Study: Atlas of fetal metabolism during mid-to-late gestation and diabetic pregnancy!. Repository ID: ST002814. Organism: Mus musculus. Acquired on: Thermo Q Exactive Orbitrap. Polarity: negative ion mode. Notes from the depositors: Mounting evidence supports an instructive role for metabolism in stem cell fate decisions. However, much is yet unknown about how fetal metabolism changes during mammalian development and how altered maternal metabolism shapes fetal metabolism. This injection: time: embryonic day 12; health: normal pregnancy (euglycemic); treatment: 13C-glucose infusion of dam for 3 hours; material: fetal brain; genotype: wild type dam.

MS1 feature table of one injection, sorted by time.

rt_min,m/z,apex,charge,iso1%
4.83,127.050,2.1e4,-,-
4.83,319.076,2.0e4,-,-
4.83,240.143,2.0e4,-,-
4.83,162.076,1.6e4,-,-
4.83,159.076,1.4e4,-,-
4.88,139.013,1.9e5,-,-
4.88,74.023,1.6e5,-,-
4.88,150.038,1.5e5,-,-
4.88,244.031,1.0e5,-,-
4.88,145.999,6.9e4,-,-
4.88,265.122,5.5e4,-,-
4.88,283.133,5.3e4,-,-
4.88,188.035,4.9e4,-,-
4.88,146.051,4.8e4,-,-
4.88,148.090,3.5e4,-,-
4.88,212.059,3.3e4,-,-
4.88,100.039,3.0e4,-,-
4.88,118.041,2.2e4,-,-
4.88,418.182,1.9e4,-,-
4.88,211.108,1.9e4,-,-
4.88,146.058,1.9e4,-,-
4.88,252.018,1.7e4,-,-
4.88,70.028,1.6e4,-,-
4.88,187.084,1.6e4,-,-
4.93,119.034,1.8e5,-,-
4.93,322.008,8.8e4,-,-
4.93,98.023,7.9e4,-,-
4.93,192.032,7.7e4,-,-
4.93,293.098,6.6e4,-,-
4.93,104.034,6.0e4,-,-
4.93,95.024,5.8e4,-,-
4.93,134.081,5.0e4,-,-
4.93,168.027,4.3e4,-,-
4.93,267.073,4.2e4,-,-
4.93,147.995,3.3e4,-,-
4.93,147.042,3.1e4,-,-
4.93,632.171,2.9e4,-,-
4.93,153.029,2.7e4,-,-
4.93,320.061,2.4e4,-,-
4.93,244.118,2.1e4,-,-
4.93,317.100,2.0e4,-,-
4.93,170.081,1.9e4,-,-
4.93,77.013,1.7e4,-,-
4.93,391.136,1.6e4,-,-
4.93,216.087,1.6e4,-,-
4.93,357.133,1.5e4,-,-
4.93,178.134,1.5e4,-,-
4.99,126.904,9.0e4,-,-
4.99,182.955,9.0e4,-,-
4.99,209.023,5.3e4,-,-
4.99,233.077,4.5e4,-,-
4.99,182.012,3.4e4,-,-
4.99,143.045,2.4e4,-,-
4.99,380.130,2.1e4,-,-
4.99,176.001,2.0e4,-,-
4.99,84.044,2.0e4,-,-
4.99,361.149,1.6e4,-,-
5.04,203.066,1.7e5,1,14
5.04,320.161,1.3e5,1,15
5.04,225.064,1.2e5,-,-
5.04,320.010,7.4e4,-,-
5.04,337.043,6.6e4,1,21
5.04,414.169,5.3e4,-,-
5.04,171.040,3.8e4,-,-
5.04,206.076,3.5e4,-,-
5.04,82.028,2.3e4,-,-
5.04,166.046,1.9e4,-,-
5.04,249.149,1.8e4,-,-
5.04,240.046,1.8e4,-,-
5.04,139.974,1.3e4,-,-
5.09,140.985,1.1e5,-,-
5.09,182.056,1.0e5,-,-
5.09,155.045,9.9e4,-,-
5.09,102.018,8.3e4,-,-
5.09,185.021,5.3e4,-,-
5.09,180.032,3.7e4,-,-
5.09,404.166,3.1e4,-,-
5.09,265.056,1.9e4,-,-
5.09,116.049,1.7e4,-,-
5.09,100.003,1.6e4,-,-
5.09,241.038,1.4e4,-,-
5.09,229.107,1.3e4,-,-
5.14,122.974,1.7e5,-,-
5.14,259.129,1.3e5,-,-
5.14,346.090,1.1e5,-,-
5.14,182.896,1.0e5,-,-
5.14,199.070,9.6e4,-,-
5.14,316.116,6.4e4,-,-
5.14,433.122,5.3e4,-,-
5.14,403.111,4.7e4,-,-
5.14,338.072,4.2e4,-,-
5.14,242.043,3.1e4,-,-
5.14,368.072,2.4e4,-,-
5.14,182.982,2.1e4,-,-
5.14,158.045,1.6e4,-,-
5.14,203.091,1.5e4,-,-
5.14,329.123,1.4e4,-,-
5.14,151.039,1.4e4,-,-
5.14,185.154,1.3e4,-,-
5.19,161.008,8.3e4,-,-
